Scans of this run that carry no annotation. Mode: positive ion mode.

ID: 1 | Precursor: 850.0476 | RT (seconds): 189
# ProductMz | Relative
197.9748 | 434
202.1110 | 575
209.1193 | 424
319.9354 | 494
328.9589 | 474
639.4846 | 605
682.6546 | 525
808.0008 | 999
809.0120 | 444
810.0253 | 757

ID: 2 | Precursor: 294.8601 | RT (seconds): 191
# ProductMz | Relative
48.0677 | 288
95.0824 | 268
102.0913 | 417
123.1167 | 412
143.1101 | 314
145.0484 | 999
202.1050 | 422
203.1072 | 324
217.1180 | 293
271.1726 | 288

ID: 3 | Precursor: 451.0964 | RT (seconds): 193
# ProductMz | Relative
174.0867 | 263
226.9219 | 232
275.0253 | 999
276.0216 | 357
277.0209 | 785
285.0214 | 638
286.0240 | 219
287.0173 | 397
288.0242 | 205
322.2426 | 214

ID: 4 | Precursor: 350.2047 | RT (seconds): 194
# ProductMz | Relative
99.0444 | 302
102.0929 | 230
115.0675 | 224
123.1154 | 188
143.0931 | 541
145.0501 | 814
166.1591 | 188
185.1395 | 191
202.1043 | 999
216.1194 | 253

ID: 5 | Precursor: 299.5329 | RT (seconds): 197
# ProductMz | Relative
102.0900 | 307
116.1068 | 999
123.1146 | 523
143.0919 | 608
145.0479 | 740
167.0738 | 319
190.0849 | 313
202.1190 | 295
216.1185 | 301
242.1361 | 319

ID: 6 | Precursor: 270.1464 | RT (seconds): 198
# ProductMz | Relative
91.0543 | 407
97.0519 | 357
116.1097 | 342
136.9725 | 342
137.0587 | 421
151.0749 | 999
162.8812 | 385
165.0757 | 421
198.1168 | 542
207.9036 | 335

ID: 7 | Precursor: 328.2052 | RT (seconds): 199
# ProductMz | Relative
68.9924 | 90
160.0310 | 94
199.1808 | 94
217.0408 | 129
218.0609 | 184
233.0698 | 203
243.0560 | 127
261.0675 | 999
269.0662 | 94
279.0806 | 323

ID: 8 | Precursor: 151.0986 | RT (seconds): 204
# ProductMz | Relative
93.0547 | 154
106.0634 | 250
108.0782 | 164
120.0798 | 907
121.0893 | 277
121.9022 | 154
122.0561 | 154
122.0947 | 797
136.0764 | 999
137.0750 | 168

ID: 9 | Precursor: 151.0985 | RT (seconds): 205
# ProductMz | Relative
92.0513 | 168
104.0523 | 191
106.0645 | 598
107.0708 | 263
108.0822 | 999
120.0802 | 789
121.0891 | 375
122.0980 | 490
134.0432 | 233
136.0747 | 739

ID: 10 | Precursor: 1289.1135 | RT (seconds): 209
# ProductMz | Relative
190.0835 | 645
201.0114 | 232
218.0113 | 507
220.0388 | 263
340.1050 | 216
351.0968 | 208
368.1027 | 999
369.1008 | 268
370.0992 | 205
1241.7498 | 205

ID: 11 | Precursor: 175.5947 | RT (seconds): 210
# ProductMz | Relative
105.0457 | 662
108.0782 | 628
118.0677 | 469
121.0863 | 346
122.0946 | 260
133.0375 | 999
136.0755 | 533
148.0625 | 254
149.0339 | 460
164.0594 | 291

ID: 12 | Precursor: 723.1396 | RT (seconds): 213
# ProductMz | Relative
225.0727 | 300
261.0663 | 841
322.9981 | 285
324.9802 | 320
341.0032 | 448
342.9976 | 468
393.0305 | 999
396.0361 | 448
653.0875 | 807
723.1484 | 320

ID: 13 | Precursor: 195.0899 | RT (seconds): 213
# ProductMz | Relative
92.0531 | 385
110.9271 | 358
111.8493 | 348
119.0577 | 339
132.0282 | 568
138.9509 | 477
149.0249 | 385
151.0753 | 578
156.9563 | 412
195.0904 | 999

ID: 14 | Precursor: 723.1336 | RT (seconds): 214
# ProductMz | Relative
261.0695 | 999
262.0696 | 336
273.0713 | 215
324.9834 | 354
340.9998 | 495
393.0296 | 690
395.0240 | 371
653.0919 | 327
655.0881 | 227
723.1293 | 268

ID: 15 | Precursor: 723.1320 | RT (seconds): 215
# ProductMz | Relative
247.0861 | 259
261.0675 | 722
262.0653 | 253
263.0664 | 286
322.9915 | 399
341.0060 | 700
359.0110 | 308
393.0308 | 999
395.0291 | 222
723.1238 | 231

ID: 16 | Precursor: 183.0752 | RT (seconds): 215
# ProductMz | Relative
98.9612 | 297
98.9827 | 999
101.9454 | 63
114.9522 | 322
140.9516 | 247
145.0261 | 253
156.0824 | 322
174.9861 | 209

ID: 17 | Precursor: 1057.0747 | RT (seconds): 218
# ProductMz | Relative
67.0390 | 240
136.0715 | 870
138.0718 | 321
148.9812 | 240
443.6635 | 345
609.9167 | 234
662.6209 | 234
789.7266 | 327
844.1614 | 247
943.9987 | 999

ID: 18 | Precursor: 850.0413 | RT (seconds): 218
# ProductMz | Relative
301.2206 | 295
365.9569 | 261
538.7459 | 349
539.7072 | 322
675.9725 | 309
696.9879 | 261
702.7166 | 342
748.8295 | 282
808.0053 | 999
809.0271 | 282

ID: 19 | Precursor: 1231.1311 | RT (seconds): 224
# ProductMz | Relative
96.0817 | 177
310.1275 | 999
311.1266 | 368
312.1289 | 225
313.1273 | 228
435.4221 | 128
679.7500 | 143
872.0235 | 168
918.6877 | 140
1228.9686 | 322

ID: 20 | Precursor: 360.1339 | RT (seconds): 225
# ProductMz | Relative
123.1152 | 272
132.0986 | 288
134.1314 | 303
136.0749 | 379
163.0853 | 999
180.0476 | 827
181.0485 | 777
198.0558 | 686
202.1043 | 278
283.1873 | 278

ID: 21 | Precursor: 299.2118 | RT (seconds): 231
# ProductMz | Relative
98.8959 | 331
101.9515 | 331
184.1131 | 693
185.1151 | 729
194.9117 | 349
198.1230 | 478
212.1429 | 705
227.1169 | 490
254.1826 | 490
299.2093 | 999

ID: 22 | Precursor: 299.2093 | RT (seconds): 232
# ProductMz | Relative
99.0345 | 319
101.0351 | 312
109.0901 | 337
167.0556 | 337
184.1127 | 543
185.1224 | 662
198.1225 | 949
203.0873 | 343
254.1864 | 331
299.2079 | 999

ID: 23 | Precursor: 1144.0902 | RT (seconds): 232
# ProductMz | Relative
101.8691 | 400
175.0308 | 323
213.9068 | 384
223.0940 | 999
224.1093 | 423
636.9700 | 392
795.7900 | 377
810.7272 | 346
943.9927 | 377
1130.5867 | 330

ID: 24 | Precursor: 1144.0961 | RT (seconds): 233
# ProductMz | Relative
174.0107 | 113
222.9280 | 129
223.0202 | 121
223.0930 | 999
344.1437 | 158
404.2619 | 132
596.3479 | 121
607.0005 | 127
616.7784 | 129
943.9777 | 290

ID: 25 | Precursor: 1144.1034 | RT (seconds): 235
# ProductMz | Relative
123.0013 | 170
219.0698 | 167
223.0262 | 148
223.0937 | 999
223.1302 | 151
224.0984 | 366
339.1699 | 173
459.3151 | 186
658.3500 | 186
943.9778 | 299

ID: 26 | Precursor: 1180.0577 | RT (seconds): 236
# ProductMz | Relative
259.0570 | 999
260.0657 | 382
281.1077 | 226
690.7852 | 198
803.2072 | 198
827.2451 | 221
860.6758 | 207
943.9829 | 276
944.0966 | 230
956.5451 | 262

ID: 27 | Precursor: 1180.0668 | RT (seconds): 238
# ProductMz | Relative
257.1088 | 354
259.0574 | 999
259.1201 | 283
260.0598 | 322
260.0918 | 338
261.0693 | 385
263.1243 | 299
791.0745 | 425
812.1440 | 322
944.0068 | 315

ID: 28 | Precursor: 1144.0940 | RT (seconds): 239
# ProductMz | Relative
120.0457 | 190
191.1041 | 167
223.0942 | 999
224.0795 | 163
291.1231 | 171
314.1974 | 190
660.0769 | 167
811.2316 | 210
943.9993 | 214
981.3082 | 167

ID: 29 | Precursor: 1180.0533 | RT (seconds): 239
# ProductMz | Relative
90.1232 | 379
259.0566 | 926
259.1317 | 335
260.1449 | 445
744.6469 | 372
764.1628 | 335
764.6306 | 365
943.9874 | 999
972.6607 | 343
1054.5072 | 350

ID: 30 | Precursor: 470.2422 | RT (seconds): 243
# ProductMz | Relative
131.0443 | 316
168.7965 | 294
175.0871 | 566
189.1055 | 494
199.9482 | 328
246.1569 | 294
294.8193 | 294
295.1031 | 333
358.0272 | 294
470.2369 | 999

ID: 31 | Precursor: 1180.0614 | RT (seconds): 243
# ProductMz | Relative
187.0481 | 95
259.0568 | 999
260.0631 | 310
547.0327 | 116
687.8170 | 76
745.8365 | 87
754.0232 | 78
788.1558 | 87
858.8432 | 83
943.9973 | 267

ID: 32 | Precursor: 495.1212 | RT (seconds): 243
# ProductMz | Relative
106.9511 | 185
156.9164 | 157
196.8950 | 165
206.0421 | 153
257.0546 | 177
258.9120 | 212
259.0571 | 999
260.0635 | 157
294.9595 | 220
313.2067 | 165

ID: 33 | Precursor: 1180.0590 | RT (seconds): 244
# ProductMz | Relative
175.9854 | 185
226.0173 | 216
259.0583 | 999
260.0647 | 189
666.4844 | 204
770.3100 | 182
943.9932 | 295
945.0182 | 235
946.0480 | 185
1044.0498 | 204

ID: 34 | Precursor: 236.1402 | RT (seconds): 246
# ProductMz | Relative
107.0891 | 169
115.0633 | 135
124.1093 | 172
136.0520 | 316
137.0564 | 123
142.1213 | 999
143.1217 | 224
196.9036 | 126
226.1162 | 132
232.0750 | 150

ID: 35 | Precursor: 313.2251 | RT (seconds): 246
# ProductMz | Relative
157.0887 | 340
184.1096 | 632
185.1200 | 904
186.1212 | 652
197.1228 | 340
198.1243 | 523
212.1461 | 469
219.1258 | 415
228.1289 | 340
313.2261 | 999

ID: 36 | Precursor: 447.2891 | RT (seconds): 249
# ProductMz | Relative
96.0798 | 169
98.0856 | 193
221.0413 | 239
223.0499 | 230
235.0650 | 420
304.0500 | 224
344.0769 | 190
444.1616 | 227
445.1866 | 175
447.2956 | 999

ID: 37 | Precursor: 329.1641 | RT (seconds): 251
# ProductMz | Relative
100.1090 | 484
121.1058 | 453
168.9182 | 463
171.0773 | 474
186.0397 | 484
190.9501 | 453
210.0945 | 999
211.0926 | 453
225.0341 | 494
242.0638 | 628

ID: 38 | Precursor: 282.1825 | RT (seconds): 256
# ProductMz | Relative
130.0688 | 204
154.0678 | 192
167.0892 | 204
168.0812 | 192
184.1097 | 999
185.1158 | 408
202.1073 | 244
212.1419 | 364
222.1295 | 200
250.1485 | 176

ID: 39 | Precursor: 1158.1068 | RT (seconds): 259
# ProductMz | Relative
158.0154 | 144
236.1647 | 148
237.0679 | 141
237.1096 | 999
239.0813 | 158
241.0778 | 158
241.1125 | 161
758.3527 | 172
834.2612 | 185
943.9983 | 144

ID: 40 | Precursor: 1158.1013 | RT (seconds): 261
# ProductMz | Relative
161.9528 | 157
236.1710 | 154
237.1083 | 999
238.1757 | 151
239.0962 | 191
383.2525 | 163
630.4767 | 141
631.5367 | 145
643.9364 | 145
703.7513 | 157

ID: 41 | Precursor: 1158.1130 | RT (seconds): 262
# ProductMz | Relative
52.9841 | 103
125.9323 | 70
215.1488 | 68
237.0634 | 68
237.1075 | 999
238.1138 | 207
255.1214 | 67
420.5053 | 67
721.7805 | 67
944.0032 | 124

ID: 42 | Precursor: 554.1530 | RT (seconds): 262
# ProductMz | Relative
101.0671 | 183
136.0771 | 244
148.0758 | 167
164.0747 | 157
164.1068 | 999
211.0669 | 491
215.0437 | 170
216.9480 | 161
437.2392 | 190
454.3887 | 173

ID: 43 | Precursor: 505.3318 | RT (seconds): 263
# ProductMz | Relative
154.1242 | 146
166.9168 | 137
195.0313 | 137
203.0903 | 146
236.1282 | 155
337.9577 | 134
345.1415 | 134
358.8716 | 188
454.7664 | 134
505.3308 | 999

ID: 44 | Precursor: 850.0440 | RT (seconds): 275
# ProductMz | Relative
187.1246 | 333
205.1378 | 340
228.1741 | 333
342.9230 | 291
412.1156 | 312
468.8684 | 284
495.7791 | 305
579.2904 | 312
807.9944 | 999
809.0132 | 513

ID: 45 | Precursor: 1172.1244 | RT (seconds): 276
# ProductMz | Relative
135.1687 | 164
169.0737 | 168
180.0406 | 202
251.1253 | 999
252.1254 | 257
622.5166 | 246
630.7324 | 175
685.7112 | 175
943.9998 | 257
1008.7458 | 178

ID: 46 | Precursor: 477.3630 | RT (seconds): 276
# ProductMz | Relative
103.9631 | 143
160.9710 | 149
225.9040 | 137
242.7220 | 131
250.1782 | 999
251.1166 | 167
251.1849 | 203
252.1296 | 155
283.1509 | 134
451.1283 | 155

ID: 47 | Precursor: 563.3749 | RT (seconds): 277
# ProductMz | Relative
223.0947 | 72
261.1109 | 74
280.1646 | 90
344.0481 | 78
371.1616 | 74
415.9469 | 88
422.7494 | 90
446.2040 | 88
461.0190 | 125
563.3729 | 999

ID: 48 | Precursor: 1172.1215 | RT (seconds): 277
# ProductMz | Relative
58.9120 | 125
179.8830 | 154
251.1231 | 999
252.1301 | 347
253.1355 | 132
253.1703 | 130
715.7249 | 143
814.6548 | 125
940.5659 | 130
943.9868 | 183

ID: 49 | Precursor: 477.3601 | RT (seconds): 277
# ProductMz | Relative
158.9728 | 113
249.1518 | 111
250.1754 | 999
251.1253 | 250
251.1740 | 330
252.1331 | 116
253.1735 | 128
267.0915 | 106
267.1208 | 113
387.8763 | 104

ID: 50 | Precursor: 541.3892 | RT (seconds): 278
# ProductMz | Relative
117.0862 | 527
228.0207 | 571
247.1012 | 450
247.9372 | 472
250.1957 | 472
292.9022 | 472
312.9640 | 999
433.4685 | 560
433.9369 | 790
538.3766 | 516

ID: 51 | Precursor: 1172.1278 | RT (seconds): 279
# ProductMz | Relative
130.9602 | 140
150.9776 | 142
200.9488 | 145
251.1225 | 999
252.1303 | 215
357.0491 | 142
703.8254 | 134
912.1427 | 156
943.9875 | 181
945.9813 | 165

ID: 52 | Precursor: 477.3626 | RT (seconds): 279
# ProductMz | Relative
91.0344 | 101
158.1006 | 121
203.0336 | 117
242.9265 | 107
250.1753 | 999
251.1249 | 150
307.0870 | 95
342.1198 | 95
475.2639 | 99
475.3221 | 103

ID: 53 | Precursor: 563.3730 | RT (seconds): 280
# ProductMz | Relative
139.0677 | 25
160.9565 | 30
267.0915 | 29
290.1599 | 30
300.1925 | 28
377.4034 | 26
423.2570 | 28
480.3109 | 29
542.0038 | 27
563.3762 | 999

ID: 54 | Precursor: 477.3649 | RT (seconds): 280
# ProductMz | Relative
143.0103 | 105
182.8153 | 102
187.7732 | 82
221.1665 | 127
249.9850 | 113
250.1764 | 999
251.1823 | 102
295.1857 | 86
365.9041 | 92
474.1758 | 96

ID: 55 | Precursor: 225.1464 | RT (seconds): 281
# ProductMz | Relative
93.8860 | 212
107.0501 | 208
109.0590 | 232
125.0962 | 236
149.1004 | 483
166.0489 | 248
168.0789 | 228
171.9298 | 260
195.0971 | 332
225.1477 | 999

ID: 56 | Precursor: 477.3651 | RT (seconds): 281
# ProductMz | Relative
90.0629 | 124
107.0501 | 124
220.8411 | 117
250.1756 | 999
251.1318 | 112
251.1804 | 382
252.1059 | 112
253.1133 | 112
255.1567 | 139
429.8463 | 114

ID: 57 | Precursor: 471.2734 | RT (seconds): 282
# ProductMz | Relative
120.8716 | 142
148.0741 | 144
190.0850 | 679
191.0919 | 209
192.1010 | 219
247.1340 | 381
250.1770 | 999
252.1102 | 196
334.1995 | 139
412.8835 | 139

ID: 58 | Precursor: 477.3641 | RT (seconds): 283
# ProductMz | Relative
250.0163 | 254
250.1756 | 999
251.1379 | 243
251.1763 | 497
295.1323 | 321
296.1266 | 424
332.8546 | 233
337.2409 | 243
392.8938 | 290
397.4121 | 233

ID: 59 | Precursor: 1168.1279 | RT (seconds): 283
# ProductMz | Relative
179.7814 | 159
190.8952 | 188
247.1286 | 999
251.1269 | 188
265.1446 | 368
314.3034 | 191
896.2110 | 159
943.4302 | 173
943.9816 | 220
1087.1638 | 180

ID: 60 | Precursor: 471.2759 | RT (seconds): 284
# ProductMz | Relative
162.0878 | 345
176.0700 | 500
190.0852 | 690
191.0927 | 999
192.0999 | 459
205.1071 | 522
217.1091 | 372
218.1224 | 413
247.1261 | 586
414.2333 | 463

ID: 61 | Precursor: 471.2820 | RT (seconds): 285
# ProductMz | Relative
148.0777 | 250
176.0694 | 606
177.0719 | 243
188.1093 | 323
190.0823 | 243
191.0925 | 999
191.1136 | 245
192.1020 | 368
205.1115 | 403
206.1153 | 293

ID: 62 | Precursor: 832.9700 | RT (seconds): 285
# ProductMz | Relative
158.9754 | 514
160.9725 | 439
162.9718 | 91
227.0129 | 108
414.9928 | 566
415.9940 | 208
416.9905 | 999
417.9940 | 157
418.9856 | 497
419.9913 | 113

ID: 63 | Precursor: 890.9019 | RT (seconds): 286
# ProductMz | Relative
168.0632 | 174
191.0352 | 204
203.0372 | 252
379.0180 | 208
476.9105 | 733
477.9199 | 231
478.9114 | 999
479.9078 | 233
480.9105 | 204
494.9176 | 168

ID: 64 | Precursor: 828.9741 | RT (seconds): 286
# ProductMz | Relative
158.9761 | 719
159.9790 | 71
160.9728 | 279
227.0113 | 128
414.9931 | 999
415.9953 | 221
416.9893 | 753
417.9916 | 155
418.9868 | 245
419.9839 | 46

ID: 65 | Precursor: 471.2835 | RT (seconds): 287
# ProductMz | Relative
148.0721 | 378
162.0929 | 363
173.0842 | 335
176.0701 | 917
188.1076 | 386
190.0861 | 917
191.0938 | 999
192.1004 | 500
204.1058 | 281
205.1104 | 758

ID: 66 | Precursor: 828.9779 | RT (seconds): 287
# ProductMz | Relative
158.9759 | 704
159.9783 | 51
160.9731 | 389
227.0131 | 84
229.0090 | 39
414.9923 | 999
415.9948 | 201
416.9897 | 972
417.9912 | 121
418.9863 | 254

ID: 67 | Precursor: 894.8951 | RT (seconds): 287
# ProductMz | Relative
168.0634 | 383
379.0164 | 304
382.0128 | 285
476.9130 | 480
478.9124 | 999
480.9084 | 652
482.9088 | 263
496.9172 | 325
892.8996 | 368
894.8975 | 517

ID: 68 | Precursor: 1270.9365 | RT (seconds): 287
# ProductMz | Relative
323.9102 | 81
397.7141 | 96
436.9746 | 514
437.9690 | 155
438.9716 | 999
439.9760 | 265
440.9700 | 519
441.9676 | 116
442.9660 | 237
456.0028 | 84

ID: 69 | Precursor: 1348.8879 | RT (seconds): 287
# ProductMz | Relative
169.0685 | 425
204.0415 | 502
205.0380 | 490
298.9179 | 676
343.0446 | 490
379.0198 | 574
414.9905 | 999
415.9967 | 473
416.9884 | 825
934.8965 | 502

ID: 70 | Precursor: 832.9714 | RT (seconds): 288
# ProductMz | Relative
158.9759 | 790
159.9776 | 88
160.9721 | 720
162.9700 | 128
414.9928 | 543
415.9933 | 124
416.9894 | 999
417.9926 | 157
418.9867 | 517
420.9847 | 120

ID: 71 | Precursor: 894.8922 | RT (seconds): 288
# ProductMz | Relative
168.0674 | 228
203.0367 | 363
282.9642 | 170
379.0186 | 160
476.9090 | 265
478.9125 | 999
480.9085 | 335
496.9210 | 224
498.9144 | 164
894.8979 | 233

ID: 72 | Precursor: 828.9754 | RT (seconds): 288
# ProductMz | Relative
130.0439 | 47
158.9750 | 829
159.9758 | 50
160.9724 | 160
227.0150 | 133
414.9917 | 999
415.9942 | 199
416.9898 | 953
417.9919 | 144
418.9896 | 114

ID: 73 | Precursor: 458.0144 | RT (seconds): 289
# ProductMz | Relative
120.0873 | 300
132.9240 | 233
145.9865 | 266
158.9754 | 999
159.9792 | 352
160.9724 | 766
184.1389 | 276
215.0379 | 224
313.2000 | 238
453.2101 | 224

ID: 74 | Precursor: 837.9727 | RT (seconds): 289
# ProductMz | Relative
158.9775 | 248
160.9724 | 791
161.9748 | 214
162.9709 | 261
229.0076 | 208
414.9962 | 271
416.9860 | 836
418.9866 | 999
419.9891 | 274
420.9845 | 340

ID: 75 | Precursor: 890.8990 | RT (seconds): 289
# ProductMz | Relative
161.9797 | 232
381.0170 | 398
382.0223 | 235
476.9116 | 989
478.9099 | 999
479.9077 | 249
480.9066 | 487
494.9223 | 442
496.9123 | 294
890.8986 | 373

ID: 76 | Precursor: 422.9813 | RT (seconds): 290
# ProductMz | Relative
97.0833 | 103
100.9552 | 97
124.0321 | 88
134.0647 | 94
135.0482 | 94
160.9736 | 692
161.9766 | 254
162.9702 | 999
163.9683 | 260
420.9840 | 113

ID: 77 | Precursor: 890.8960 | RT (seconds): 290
# ProductMz | Relative
190.0217 | 298
191.0383 | 278
207.0435 | 278
260.1308 | 311
379.0198 | 351
476.9126 | 873
478.9093 | 999
494.5875 | 298
494.9249 | 483
496.9266 | 404

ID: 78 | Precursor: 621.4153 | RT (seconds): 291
# ProductMz | Relative
149.0300 | 96
204.1441 | 107
243.0632 | 119
251.1192 | 92
351.1692 | 123
422.2954 | 119
436.8943 | 94
451.4961 | 107
617.3032 | 150
621.4162 | 999

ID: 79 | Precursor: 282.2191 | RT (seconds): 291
# ProductMz | Relative
114.0919 | 205
129.0743 | 182
130.0712 | 249
169.0711 | 182
197.1183 | 328
198.1262 | 190
210.1284 | 257
234.0837 | 213
267.1046 | 225
282.2208 | 999

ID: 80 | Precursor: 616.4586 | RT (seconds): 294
# ProductMz | Relative
193.1403 | 754
283.1306 | 867
290.1632 | 792
302.1613 | 679
358.9208 | 773
367.8826 | 848
375.8466 | 811
381.0661 | 773
412.9281 | 999
444.4314 | 867

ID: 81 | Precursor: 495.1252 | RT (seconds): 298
# ProductMz | Relative
211.0030 | 370
248.9726 | 379
261.1461 | 462
280.0845 | 462
302.1616 | 453
307.0278 | 490
340.2228 | 398
404.9988 | 407
451.0941 | 398
495.1240 | 999

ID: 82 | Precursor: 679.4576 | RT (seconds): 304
# ProductMz | Relative
314.8965 | 170
315.1085 | 150
317.1150 | 162
367.1995 | 178
430.7751 | 158
463.1965 | 158
526.9937 | 162
549.9374 | 162
593.0379 | 170
679.4568 | 999

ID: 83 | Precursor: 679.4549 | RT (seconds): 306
# ProductMz | Relative
159.1184 | 39
213.1119 | 39
245.0936 | 37
320.0886 | 38
359.0490 | 45
431.1719 | 47
487.3227 | 35
547.3594 | 36
595.2115 | 35
679.4589 | 999

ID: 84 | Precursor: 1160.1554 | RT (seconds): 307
# ProductMz | Relative
111.0447 | 200
203.0705 | 138
239.1136 | 134
239.1586 | 999
388.8135 | 141
744.6477 | 151
882.2696 | 138
943.9974 | 259
944.9473 | 167
947.1329 | 210

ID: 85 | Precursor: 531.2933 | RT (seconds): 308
# ProductMz | Relative
175.0979 | 303
188.1055 | 605
253.0483 | 296
312.0975 | 322
362.1122 | 296
418.1773 | 999
419.1709 | 387
432.1951 | 596
474.2404 | 277
488.2536 | 430

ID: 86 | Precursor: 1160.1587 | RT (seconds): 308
# ProductMz | Relative
52.9306 | 241
166.0874 | 302
238.0161 | 241
239.1586 | 999
240.1629 | 505
680.4932 | 263
883.6122 | 252
943.9656 | 357
974.9849 | 263
1027.4607 | 258

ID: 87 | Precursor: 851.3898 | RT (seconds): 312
# ProductMz | Relative
267.9899 | 54
316.7430 | 58
349.6898 | 51
392.6573 | 53
437.1931 | 999
438.1965 | 462
439.1956 | 113
440.2056 | 58
722.1179 | 60
808.0010 | 101

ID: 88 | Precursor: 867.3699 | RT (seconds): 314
# ProductMz | Relative
237.0926 | 41
397.1701 | 42
418.0275 | 40
437.1841 | 48
453.1041 | 51
453.1635 | 999
454.1706 | 242
455.1700 | 143
456.1758 | 113
552.5027 | 42

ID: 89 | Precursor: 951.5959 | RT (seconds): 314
# ProductMz | Relative
191.0079 | 53
233.0432 | 50
375.1522 | 49
436.6651 | 52
437.1910 | 999
438.0262 | 57
438.1953 | 144
439.1954 | 102
520.8887 | 49
725.0247 | 52

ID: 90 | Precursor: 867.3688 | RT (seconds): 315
# ProductMz | Relative
135.9565 | 55
219.8336 | 53
348.1730 | 52
364.0560 | 54
437.1948 | 65
453.1649 | 999
454.1679 | 324
455.1746 | 279
591.9336 | 59
593.0576 | 54

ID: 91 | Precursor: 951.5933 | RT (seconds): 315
# ProductMz | Relative
223.9427 | 90
437.1912 | 999
437.2770 | 92
438.1959 | 417
439.2021 | 317
459.2002 | 106
537.4139 | 88
538.3770 | 90
783.4698 | 106
809.2894 | 90

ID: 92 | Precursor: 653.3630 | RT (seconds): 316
# ProductMz | Relative
212.9359 | 181
264.8776 | 129
267.1077 | 137
282.9063 | 120
425.5079 | 175
437.1937 | 999
438.1947 | 374
440.2054 | 161
488.3485 | 131
565.1312 | 114

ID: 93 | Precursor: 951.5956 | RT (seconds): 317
# ProductMz | Relative
306.9200 | 185
437.1927 | 624
438.1896 | 999
507.1357 | 236
537.3878 | 291
723.6222 | 208
770.7478 | 213
771.3226 | 245
774.7204 | 240
949.5302 | 222

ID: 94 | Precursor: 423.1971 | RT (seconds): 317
# ProductMz | Relative
162.9676 | 65
166.8063 | 66
175.8271 | 73
204.1412 | 63
212.2364 | 66
222.9193 | 72
223.0976 | 78
234.8607 | 102
307.2301 | 69
423.1967 | 999

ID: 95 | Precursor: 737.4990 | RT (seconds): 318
# ProductMz | Relative
234.9614 | 149
271.1761 | 129
424.2401 | 139
446.8683 | 142
482.7128 | 213
502.7923 | 274
512.0640 | 135
536.6924 | 129
643.3862 | 132
737.4971 | 999

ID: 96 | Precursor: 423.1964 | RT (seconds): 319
# ProductMz | Relative
106.0658 | 169
119.0860 | 154
119.9630 | 173
195.1035 | 154
227.1109 | 180
259.1653 | 217
278.9164 | 180
282.9563 | 180
362.4284 | 224
423.1988 | 999

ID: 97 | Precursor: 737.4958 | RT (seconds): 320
# ProductMz | Relative
163.1200 | 113
229.0798 | 125
245.1340 | 98
249.9187 | 113
376.4640 | 148
451.9397 | 145
457.1294 | 111
519.0007 | 113
609.9219 | 98
737.4979 | 999

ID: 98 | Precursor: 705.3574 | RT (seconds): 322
# ProductMz | Relative
123.1184 | 216
165.0630 | 225
229.2126 | 198
290.1803 | 203
291.1562 | 306
347.2267 | 194
437.1928 | 999
439.1871 | 198
457.8408 | 216
473.9158 | 216

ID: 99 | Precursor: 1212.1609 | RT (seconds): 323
# ProductMz | Relative
165.1397 | 196
289.1403 | 176
291.1555 | 999
291.2390 | 192
292.1628 | 180
381.1322 | 192
387.2571 | 212
411.2475 | 216
658.1157 | 188
753.7240 | 212

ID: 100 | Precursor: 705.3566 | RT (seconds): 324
# ProductMz | Relative
93.0720 | 254
200.0020 | 300
378.7927 | 231
382.8515 | 277
408.8654 | 231
422.9499 | 266
437.1953 | 999
438.2003 | 300
449.0168 | 254
449.2614 | 294

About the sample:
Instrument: maXis
Preparation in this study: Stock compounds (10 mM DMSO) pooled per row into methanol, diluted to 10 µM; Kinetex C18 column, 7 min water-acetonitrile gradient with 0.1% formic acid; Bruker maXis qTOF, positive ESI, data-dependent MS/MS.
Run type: standard
Extract: methanol
Dose: 10 µM
Dataset: NIH Pharmacologically Active Library
